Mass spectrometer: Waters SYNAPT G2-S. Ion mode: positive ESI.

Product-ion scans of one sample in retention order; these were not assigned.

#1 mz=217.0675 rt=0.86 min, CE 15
59.9938 (615), 77.9785 (327), 78.0995 (307), 85.0297 (403), 92.0497 (403), 100.9909 (557), 104.0492 (480), 110.0861 (596), 111.0207 (346), 114.0544 (596), 125.0243 (461), 126.1472 (346), 129.1018 (288), 130.0637 (941), 130.8790 (423), 142.1098 (384), 149.1565 (365), 151.0110 (327), 153.9706 (788), 156.0665 (596), 159.0559 (346), 170.0633 (672), 178.8646 (384), 182.2203 (307), 191.1263 (999), 195.1923 (615), 205.0891 (307), 209.0327 (538), 217.0648 (480)

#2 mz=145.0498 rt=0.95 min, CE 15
145.1030 (999)

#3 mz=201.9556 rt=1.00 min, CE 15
55.9458 (143), 85.0301 (553), 89.9399 (134), 96.0604 (321), 96.9644 (177), 100.9891 (134), 113.9540 (239), 114.9978 (838), 120.9548 (321), 129.0380 (143), 130.9654 (196), 133.0116 (214), 142.0763 (143), 143.9718 (303), 144.0997 (214), 152.9041 (214), 161.9799 (999), 194.1885 (143)

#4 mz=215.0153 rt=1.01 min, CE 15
81.9482 (207), 84.0811 (256), 97.9638 (366), 117.9311 (292), 118.9201 (634), 124.9792 (670), 130.0482 (183), 130.9015 (268), 133.9253 (256), 136.8959 (280), 136.9316 (999), 140.9517 (231), 144.1045 (231), 144.8817 (231), 145.0666 (329), 205.7818 (487)

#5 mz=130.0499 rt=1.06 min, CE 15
85.1544 (999)

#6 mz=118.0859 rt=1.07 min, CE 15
103.0523 (749), 118.0858 (999), 118.0894 (900)

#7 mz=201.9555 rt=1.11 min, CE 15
67.0419 (584), 72.9446 (369), 73.0939 (641), 74.9156 (679), 80.0477 (369), 83.0184 (339), 86.9543 (295), 89.9313 (339), 91.0864 (475), 91.0903 (543), 106.8591 (276), 111.9914 (999), 118.0929 (452), 118.8550 (320), 120.9567 (377), 128.8953 (698), 129.9232 (339), 130.9129 (490), 132.8442 (302), 137.9902 (376), 141.9571 (283), 144.8634 (283), 149.1518 (371), 154.9837 (733), 172.8670 (641), 191.0348 (339), 193.0429 (415), 197.8007 (490)

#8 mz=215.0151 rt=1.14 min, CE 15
84.9604 (158), 96.0362 (210), 112.8996 (219), 118.9209 (824), 123.0914 (368), 129.9569 (261), 131.9326 (193), 134.9439 (237), 135.9007 (184), 136.8938 (166), 136.9304 (999), 140.9626 (166), 150.9118 (193), 152.9026 (307), 154.9042 (237), 158.9884 (140), 160.9941 (184), 162.8739 (210), 177.9180 (184), 182.9038 (614), 183.0385 (263), 198.1256 (175)

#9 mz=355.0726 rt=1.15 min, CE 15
112.9604 (268), 113.9658 (285), 119.1015 (371), 125.0010 (250), 126.0649 (268), 136.9319 (268), 154.9711 (999), 170.9859 (317), 176.8802 (303), 186.9109 (268), 189.8717 (268), 191.0449 (268), 196.9430 (464), 196.9554 (392), 208.8392 (285), 209.8707 (463), 212.8734 (375), 212.9786 (321), 217.2149 (268), 218.8199 (446), 220.8764 (321), 222.8503 (336), 222.8700 (303), 228.9007 (285), 232.9423 (535), 239.9783 (410), 249.9674 (464), 291.7761 (589), 297.8175 (375), 300.0354 (392), 301.0945 (321), 312.8863 (518), 313.9579 (250), 314.8452 (482), 339.9615 (303)

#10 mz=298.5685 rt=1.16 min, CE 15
98.0088 (262), 118.9209 (488), 120.9548 (233), 122.9741 (250), 128.8738 (535), 131.0430 (274), 141.9591 (285), 142.0973 (308), 142.9855 (226), 158.9085 (262), 171.9207 (321), 177.0633 (297), 179.9249 (464), 181.9438 (238), 187.9152 (404), 189.8676 (285), 190.8747 (606), 191.8789 (535), 191.9277 (262), 194.9276 (999), 197.0044 (297), 198.9756 (333), 207.9585 (428), 210.9073 (235), 213.8944 (238), 219.8231 (262), 223.8204 (274), 224.8384 (236), 227.8799 (380), 230.8819 (285), 231.8870 (262), 248.8973 (274), 249.8707 (333), 257.0701 (391), 257.0779 (460), 289.7656 (238)

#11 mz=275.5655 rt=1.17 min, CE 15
56.9654 (299), 83.0618 (308), 84.9866 (313), 111.9633 (313), 115.9551 (441), 118.9203 (413), 127.0311 (397), 128.8713 (399), 128.8943 (470), 129.0690 (241), 131.0467 (256), 132.9053 (242), 133.0180 (228), 133.9132 (612), 136.9550 (483), 147.9130 (214), 149.9032 (270), 163.0605 (270), 167.8760 (342), 174.8768 (712), 178.9324 (584), 180.9695 (641), 187.0156 (270), 191.8501 (441), 194.8812 (598), 201.0474 (999), 202.0114 (256), 204.8292 (755), 204.8626 (299), 212.8723 (214), 216.7975 (256), 216.8940 (413), 230.8816 (456), 232.8289 (285), 264.9602 (399), 272.9442 (342)

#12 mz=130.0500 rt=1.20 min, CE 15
81.1229 (999), 104.6206 (622)

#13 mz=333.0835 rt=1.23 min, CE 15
83.9664 (568), 84.9636 (527), 99.9635 (392), 114.0198 (338), 124.9900 (446), 129.1038 (324), 130.0468 (419), 131.9464 (365), 138.9702 (392), 140.8683 (297), 142.0313 (324), 142.0499 (649), 143.9740 (309), 149.9188 (379), 160.0093 (500), 176.9093 (297), 184.9453 (297), 195.0185 (527), 202.8883 (365), 207.8427 (311), 207.9565 (419), 208.8335 (392), 209.8766 (311), 210.8779 (297), 217.9204 (405), 218.8717 (392), 220.8646 (432), 229.8770 (933), 233.8259 (460), 240.8774 (324), 249.8355 (999), 249.8638 (527), 250.8334 (554), 264.9681 (324), 274.8910 (338), 324.1765 (460)

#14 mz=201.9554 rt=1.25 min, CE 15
53.9692 (422), 68.9829 (393), 69.0121 (311), 110.8447 (255), 121.9529 (279), 131.1154 (475), 131.9471 (753), 142.8878 (606), 144.8683 (262), 146.0689 (426), 162.8802 (328), 164.0098 (426), 167.9173 (328), 169.8557 (999), 174.8537 (491), 178.8389 (279), 182.0799 (442), 184.9490 (328)

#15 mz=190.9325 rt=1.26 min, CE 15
72.9368 (441), 76.0417 (363), 97.0510 (511), 107.0509 (372), 110.9758 (391), 118.9681 (349), 132.9059 (578), 134.8961 (790), 134.9393 (486), 150.9132 (651), 152.9012 (391), 153.9085 (813), 164.1075 (999), 170.9138 (372), 176.0128 (465)

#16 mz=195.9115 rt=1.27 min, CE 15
96.9622 (478), 110.9522 (934), 110.9753 (999), 112.1522 (413), 117.9369 (348), 118.9204 (363), 136.9318 (912), 156.9201 (348), 156.9624 (521), 162.0550 (367), 184.0821 (652)

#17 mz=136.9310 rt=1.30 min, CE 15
51.8408 (556), 61.7952 (541), 70.2680 (312), 76.6998 (333), 106.6347 (312), 112.1762 (999)

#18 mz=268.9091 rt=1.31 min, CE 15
81.0033 (613), 81.9498 (201), 94.0404 (170), 116.9621 (386), 118.9206 (611), 121.9567 (295), 127.9893 (193), 132.9024 (295), 134.8932 (327), 136.0607 (568), 138.9712 (193), 144.8940 (330), 149.9068 (999), 150.9074 (284), 152.9026 (205), 156.8887 (205), 159.9304 (239), 167.8739 (284), 167.9146 (170), 168.9057 (261), 168.9166 (261), 169.9346 (159), 184.9159 (216), 185.9252 (341), 187.8838 (182), 188.8774 (363), 190.8276 (193), 190.8768 (261), 194.8996 (182), 199.8565 (557), 204.8356 (750), 210.8786 (659), 211.0688 (216), 212.8704 (500), 230.8739 (205), 251.0831 (159)

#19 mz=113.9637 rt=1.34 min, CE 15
63.0809 (169), 67.6589 (262), 111.0081 (999)

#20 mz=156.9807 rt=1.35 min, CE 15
58.9035 (288), 107.0048 (346), 117.0576 (672), 119.0275 (288), 130.0673 (999), 131.0542 (903), 131.0890 (327), 141.0602 (365)

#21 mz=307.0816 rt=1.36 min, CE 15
68.0497 (44), 74.9390 (32), 86.9137 (33), 116.9694 (30), 129.0640 (42), 130.0503 (45), 133.0495 (44), 137.0727 (64), 138.9264 (52), 151.9226 (56), 156.8873 (44), 185.0377 (110), 192.8698 (126), 202.9352 (32), 207.8767 (160), 208.8877 (71), 209.8725 (999), 210.8722 (94), 210.8806 (231), 226.9005 (64), 227.8775 (70), 227.8843 (67), 227.8890 (35), 228.8880 (45), 231.0427 (56), 234.9174 (79), 235.0238 (69), 245.8938 (69), 250.8930 (74), 250.9016 (272), 251.2320 (52), 268.9109 (69), 269.9055 (39), 298.2686 (32)

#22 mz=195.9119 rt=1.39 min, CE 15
71.9495 (870), 85.0821 (446), 96.9369 (446), 109.1046 (446), 114.1501 (394), 120.9510 (335), 128.9867 (424), 136.9299 (335), 138.9603 (999), 138.9664 (882), 152.9035 (692), 153.9109 (759), 155.1171 (424), 193.8477 (357)

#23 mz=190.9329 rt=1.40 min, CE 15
72.9387 (571), 87.9436 (476), 125.9551 (380), 130.9004 (761), 132.9065 (999), 133.8981 (666), 133.9298 (904), 135.9004 (452), 149.0727 (357), 152.9087 (476), 162.0641 (619), 168.9290 (737)

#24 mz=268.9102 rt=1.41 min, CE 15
88.9568 (144), 108.0215 (63), 132.9030 (125), 132.9078 (196), 133.9018 (74), 136.0616 (999), 136.9282 (67), 137.0596 (107), 144.8650 (67), 149.1037 (104), 149.9057 (340), 149.9919 (154), 150.9156 (124), 151.8948 (77), 152.9012 (97), 157.9004 (89), 163.9189 (120), 165.1398 (67), 167.8371 (70), 167.9113 (84), 167.9158 (89), 168.8977 (113), 168.9252 (220), 172.8602 (66), 172.8775 (113), 177.8757 (150), 187.8523 (140), 188.8958 (244), 190.8690 (77), 190.8879 (70), 192.8706 (227), 208.8621 (114), 218.0754 (120), 230.9579 (67), 264.7584 (94), 265.0074 (87)

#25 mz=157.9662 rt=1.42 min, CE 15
113.9656 (576), 130.0668 (698), 132.0783 (999), 133.0799 (425), 141.0595 (849)

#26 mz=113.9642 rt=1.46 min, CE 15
79.9254 (652), 85.9846 (999), 93.0872 (782), 96.9612 (999)

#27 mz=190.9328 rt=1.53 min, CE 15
100.9337 (773), 104.9562 (358), 127.9046 (471), 132.8978 (999), 132.9072 (961), 134.8862 (524), 134.9420 (370), 151.9178 (264), 161.9166 (358), 171.9186 (358), 173.0673 (565)

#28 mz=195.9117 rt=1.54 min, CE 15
114.9455 (574), 136.9292 (922), 138.9548 (611), 149.9069 (555), 152.9078 (999), 156.9600 (462), 161.0663 (462), 162.8910 (444), 162.9132 (441), 178.9941 (330)

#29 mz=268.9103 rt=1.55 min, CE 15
97.9354 (55), 119.0347 (86), 132.9026 (168), 133.9052 (56), 136.0618 (999), 137.0575 (66), 137.0703 (56), 139.8623 (38), 140.8289 (43), 155.8575 (46), 166.9194 (36), 167.9196 (38), 169.8680 (60), 173.8703 (55), 180.2326 (41), 191.8825 (38), 192.0301 (61), 192.8730 (37), 204.8216 (43), 204.9286 (41), 209.8710 (37), 212.8730 (132), 230.8045 (44)

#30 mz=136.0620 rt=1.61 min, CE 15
57.9746 (471), 98.9626 (258), 119.0332 (398), 119.0369 (999), 136.0637 (515)

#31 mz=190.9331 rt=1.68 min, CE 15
74.9544 (175), 104.9540 (173), 107.0487 (371), 107.9893 (233), 131.0768 (484), 132.9059 (999), 134.8941 (566), 135.0445 (700), 135.0618 (196), 146.0610 (153), 150.9111 (121), 150.9173 (145), 153.9111 (247), 162.0517 (196), 172.8657 (237), 173.0737 (227), 178.0332 (227)

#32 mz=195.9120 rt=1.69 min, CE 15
72.9372 (475), 104.9606 (364), 113.9635 (413), 114.9360 (450), 118.9186 (475), 120.9543 (974), 136.9326 (999), 138.9651 (575), 141.1048 (450), 156.9631 (375)

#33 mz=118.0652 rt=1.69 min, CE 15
89.0393 (790), 118.0688 (999)

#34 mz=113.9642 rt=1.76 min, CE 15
58.3394 (999), 89.0362 (695), 89.1285 (869), 91.0549 (999)

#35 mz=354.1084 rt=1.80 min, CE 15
94.0342 (182), 98.9430 (194), 116.9362 (367), 121.0102 (347), 137.0583 (153), 143.0372 (194), 148.1659 (265), 164.9924 (265), 169.0964 (152), 178.0781 (999), 179.0827 (316), 204.8356 (143), 205.1422 (285), 208.0376 (224), 210.8851 (316), 212.0102 (285), 213.1337 (326), 222.9044 (428), 223.8724 (194), 225.8551 (194), 232.8441 (143), 241.1028 (153), 260.8681 (255), 266.9053 (143), 269.8277 (224), 278.3064 (204), 281.8811 (520), 298.7915 (153), 298.8597 (255), 301.2521 (296), 302.7689 (214), 307.8700 (153), 322.1102 (469), 327.7342 (163), 354.1128 (560)

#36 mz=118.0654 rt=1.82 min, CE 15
77.0386 (318), 90.0368 (261), 91.0528 (960), 103.0547 (140), 118.0635 (999)

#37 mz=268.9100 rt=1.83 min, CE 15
110.0706 (122), 119.0309 (152), 123.9941 (268), 124.9912 (232), 136.0616 (801), 136.0663 (241), 137.0625 (130), 137.8707 (123), 138.0664 (558), 150.9116 (112), 150.9176 (115), 151.1604 (253), 151.9138 (223), 154.9404 (145), 155.8595 (203), 158.0910 (109), 163.9190 (166), 163.9776 (210), 169.9943 (239), 171.8606 (109), 177.0365 (138), 184.9461 (188), 197.2423 (268), 198.0345 (109), 203.8932 (123), 209.8725 (145), 210.8821 (999), 211.8828 (174), 212.8692 (282), 224.0758 (195), 227.8890 (282), 228.1704 (159), 230.8825 (188), 244.8537 (290), 247.7272 (109), 251.8990 (138)

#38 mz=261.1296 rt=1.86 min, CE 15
56.9425 (30), 72.0826 (26), 82.0585 (31), 84.0468 (31), 95.0612 (52), 95.0645 (15), 99.9595 (29), 112.0009 (23), 112.8982 (48), 127.9892 (66), 127.9934 (17), 128.8713 (32), 129.9014 (60), 132.0983 (24), 132.9044 (83), 133.9089 (15), 133.9147 (68), 150.9119 (45), 151.9234 (98), 157.8991 (25), 158.8697 (37), 166.0637 (28), 166.9358 (65), 172.8589 (32), 176.0166 (37), 187.9788 (25), 188.9920 (35), 192.9488 (43), 200.9702 (23), 209.8739 (40), 226.0149 (22), 227.8834 (29), 249.2052 (72), 261.1306 (999)

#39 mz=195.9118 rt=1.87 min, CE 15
86.9543 (723), 94.9418 (446), 96.9268 (298), 120.9508 (999), 133.9111 (404), 137.1080 (404), 139.9613 (319), 156.9626 (510)

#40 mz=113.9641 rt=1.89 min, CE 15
89.0391 (999)
